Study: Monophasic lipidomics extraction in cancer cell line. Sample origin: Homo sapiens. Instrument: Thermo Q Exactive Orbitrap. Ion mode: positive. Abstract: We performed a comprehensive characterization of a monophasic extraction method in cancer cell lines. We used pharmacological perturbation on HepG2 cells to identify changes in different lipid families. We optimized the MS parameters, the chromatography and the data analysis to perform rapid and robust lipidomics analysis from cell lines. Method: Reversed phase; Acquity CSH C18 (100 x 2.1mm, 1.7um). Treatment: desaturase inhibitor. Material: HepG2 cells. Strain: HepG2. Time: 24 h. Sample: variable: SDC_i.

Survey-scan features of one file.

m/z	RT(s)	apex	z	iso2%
857.283	34	7.6e6	-	-
976.889	34	7.6e6	-	-
829.516	34	7.6e6	-	-
1033.637	34	7.5e6	3	-
995.757	34	7.5e6	-	-
868.164	34	7.3e6	-	-
1021.058	34	7.3e6	-	-
862.661	34	7.1e6	-	-
1008.479	34	7.0e6	-	-
840.773	34	7.0e6	-	-
873.666	34	6.9e6	-	-
1166.049	34	6.9e6	3	-
1002.477	34	6.9e6	-	-
1180.890	34	6.9e6	-	-
1114.522	34	6.8e6	3	-
744.467	34	6.8e6	-	-
1014.912	34	6.8e6	-	-
846.402	34	6.8e6	-	-
857.032	34	6.8e6	-	-
649.810	34	6.8e6	-	-
663.017	34	6.7e6	-	-
656.413	34	6.7e6	-	-
945.298	34	6.6e6	-	-
840.898	34	6.6e6	-	-
802.375	34	6.6e6	-	-
835.019	34	6.5e6	-	-
1173.887	34	6.5e6	-	-
996.330	34	6.4e6	-	-
868.039	34	6.4e6	-	-
1027.493	34	6.3e6	-	-
1008.336	34	6.3e6	-	-
658.414	34	6.1e6	-	-
868.290	34	6.1e6	-	-
649.710	34	6.1e6	-	-
1021.345	34	6.0e6	-	-
862.535	34	6.0e6	-	-
1070.659	35	2.0e7	3	-
1092.672	35	1.8e7	3	-
1041.308	35	1.8e7	2	-
945.585	35	1.7e7	-	-
1085.334	35	1.7e7	3	-
1041.642	35	1.6e7	-	-
1055.984	35	1.6e7	3	-
914.138	35	1.6e7	-	-
901.559	35	1.6e7	-	-
1026.633	35	1.6e7	3	-
997.449	35	1.5e7	-	-
1048.646	35	1.5e7	3	-
1034.138	35	1.5e7	-	-
1100.010	35	1.5e7	3	-
939.295	35	1.5e7	-	-
907.849	35	1.5e7	-	-
1115.019	35	1.5e7	-	-
901.701	35	1.4e7	-	-
1019.295	35	1.4e7	3	-
1011.957	35	1.4e7	3	-
920.427	35	1.4e7	-	-
1122.023	35	1.3e7	3	-
920.571	35	1.3e7	-	-
895.556	35	1.3e7	-	-
857.533	35	1.3e7	-	-
926.860	35	1.3e7	-	-
895.269	35	1.3e7	-	-
1004.620	35	1.3e7	3	-
939.582	35	1.3e7	-	-
895.413	35	1.3e7	-	-
1034.473	35	1.3e7	-	-
952.018	35	1.2e7	-	-
926.717	35	1.2e7	-	-
913.995	35	1.2e7	-	-
951.875	35	1.2e7	-	-
876.258	35	1.2e7	-	-
975.269	35	1.2e7	-	-
907.992	35	1.2e7	-	-
920.714	35	1.2e7	-	-
888.980	35	1.2e7	-	-
882.691	35	1.2e7	-	-
926.574	35	1.2e7	-	-
945.727	35	1.2e7	-	-
870.112	35	1.2e7	-	-
997.282	35	1.2e7	2	-
1158.711	35	1.1e7	2	-
907.705	35	1.1e7	-	-
914.281	35	1.1e7	-	-
977.175	35	1.1e7	-	-
958.020	35	1.1e7	-	-
889.123	35	1.1e7	-	-
990.112	35	1.1e7	2	-
951.731	35	1.1e7	-	-
920.284	35	1.1e7	-	-
1063.154	35	1.1e7	3	-
882.547	35	1.1e7	-	-
807.503	35	1.1e7	-	-
876.401	35	1.1e7	-	-
933.292	35	1.1e7	-	-
945.871	35	1.1e7	-	-
1129.360	35	1.0e7	3	-
895.126	35	1.0e7	-	-
876.544	35	1.0e7	-	-
997.616	35	1.0e7	-	-
1055.817	35	1.0e7	3	-
932.863	35	1.0e7	-	-
945.441	35	1.0e7	-	-
983.467	35	1.0e7	-	-
964.740	35	9.9e6	-	-
1041.976	35	9.9e6	-	-
818.635	35	9.9e6	-	-
1026.467	35	9.8e6	3	-
888.837	35	9.7e6	-	-
977.032	35	9.7e6	-	-
1048.479	35	9.6e6	3	-
851.530	35	9.6e6	-	-
1175.522	35	9.6e6	-	-
1158.875	35	9.5e6	2	-
964.310	35	9.5e6	-	-
914.424	35	9.5e6	-	-
958.450	35	9.5e6	-	-
1175.721	35	9.4e6	-	-
901.846	35	9.3e6	-	-
829.641	35	9.2e6	-	-
636.402	35	9.0e6	-	-
1151.374	35	9.0e6	3	-
1115.352	35	9.0e6	-	-
1008.623	35	9.0e6	-	-
785.615	35	8.9e6	-	-
967.931	35	8.9e6	-	-
996.187	35	8.9e6	-	-
908.135	35	8.9e6	-	-
968.099	35	8.8e6	-	-
913.851	35	8.8e6	-	-
863.822	35	8.8e6	-	-
1070.495	35	8.7e6	3	-
790.993	35	8.7e6	-	-
927.003	35	8.7e6	-	-
1121.856	35	8.6e6	3	-
1157.911	35	8.5e6	-	-
1077.832	35	8.4e6	3	-
1144.036	35	8.4e6	3	-
818.509	35	8.3e6	-	-
851.100	35	8.3e6	-	-
818.760	35	8.3e6	-	-
807.627	35	8.3e6	-	-
889.266	35	8.3e6	-	-
1002.332	35	8.2e6	-	-
939.010	35	8.2e6	-	-
958.593	35	8.1e6	-	-
785.740	35	8.1e6	-	-
1167.117	35	8.0e6	-	-
989.757	35	8.0e6	-	-
869.969	35	7.9e6	-	-
824.013	35	7.9e6	-	-
953.423	35	7.9e6	-	-
983.750	35	7.9e6	-	-
983.179	35	7.8e6	-	-
1004.453	35	7.8e6	3	-
870.254	35	7.8e6	-	-
894.983	35	7.8e6	-	-
888.693	35	7.8e6	-	-
882.977	35	7.7e6	-	-
774.609	35	7.7e6	-	-
1011.791	35	7.7e6	3	-
802.251	35	7.7e6	-	-
791.243	35	7.6e6	-	-
989.468	35	7.6e6	-	-
927.146	35	7.6e6	-	-
840.522	35	7.5e6	-	-
796.496	35	7.5e6	-	-
1107.181	35	7.5e6	3	-
1014.769	35	7.4e6	-	-
813.257	35	7.3e6	-	-
1140.301	35	7.3e6	-	-
1008.766	35	7.3e6	-	-
840.648	35	7.3e6	-	-
990.446	35	7.2e6	-	-
802.125	35	7.2e6	-	-
1021.202	35	7.2e6	-	-
851.243	35	7.1e6	-	-
719.895	35	7.1e6	-	-
1193.131	35	7.1e6	-	-
632.400	35	7.1e6	-	-
857.157	35	7.1e6	-	-
901.988	35	7.0e6	-	-
952.304	35	7.0e6	-	-
863.679	35	7.0e6	-	-
846.025	35	7.0e6	2	-
1136.531	35	6.9e6	3	-
1131.495	35	6.9e6	-	-
946.015	35	6.9e6	-	-
971.172	35	6.9e6	-	-
907.562	35	6.9e6	-	-
838.665	35	6.9e6	-	-
1184.125	35	6.8e6	-	-
1149.507	35	6.8e6	-	-
835.270	35	6.7e6	-	-
640.904	35	6.7e6	-	-
846.277	35	6.7e6	-	-
1175.923	35	6.7e6	-	-
914.567	35	6.7e6	-	-
844.954	35	6.7e6	-	-
829.892	35	6.7e6	-	-
